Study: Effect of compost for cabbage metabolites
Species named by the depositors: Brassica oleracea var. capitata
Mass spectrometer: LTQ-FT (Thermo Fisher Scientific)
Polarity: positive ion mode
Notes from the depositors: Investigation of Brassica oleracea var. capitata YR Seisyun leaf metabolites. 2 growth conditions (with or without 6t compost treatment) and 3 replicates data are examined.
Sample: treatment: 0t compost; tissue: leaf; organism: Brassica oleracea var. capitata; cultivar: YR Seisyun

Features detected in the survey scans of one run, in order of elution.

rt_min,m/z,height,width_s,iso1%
0.17,308.001,2.7e5,14,13
0.17,378.035,5.1e4,27,-
0.56,376.038,4.8e4,7,-
0.64,235.180,1.3e5,37,-
0.64,376.038,4.8e4,16,-
1.15,376.038,4.6e4,20,-
1.25,376.038,5.0e4,29,15
1.38,235.180,1.3e5,8,-
1.60,235.180,1.4e5,13,-
1.88,235.180,1.3e5,14,2
1.96,376.038,4.8e4,21,-
2.12,376.038,4.5e4,8,19
2.31,235.180,1.7e5,13,20
2.31,376.038,6.1e4,13,15
2.31,311.001,4.3e4,9,-
2.45,308.001,1.9e5,13,-
2.48,235.180,1.3e5,20,20
2.48,376.038,4.3e4,31,19
2.69,311.995,4.5e4,26,-
2.95,235.180,1.4e5,18,-
2.95,311.995,5.1e4,19,-
2.95,376.038,5.1e4,21,-
2.95,378.035,4.2e4,16,13
3.20,308.001,1.9e5,11,-
3.23,235.180,1.3e5,11,20
3.23,378.035,4.1e4,16,-
3.85,308.001,4.1e5,54,1
3.85,235.180,2.0e5,32,2
3.85,811.420,1.8e5,8,9
3.85,311.995,1.0e5,26,17
3.85,376.038,7.8e4,34,15
3.85,811.921,6.5e4,8,-
3.85,309.004,5.2e4,31,-
3.85,311.001,5.0e4,11,-
3.85,818.414,4.4e4,8,69
3.99,311.995,6.2e4,15,24
4.31,311.995,5.5e4,13,-
4.37,308.002,1.9e5,13,1
4.56,308.001,1.8e5,7,14
4.71,308.001,1.9e5,11,-
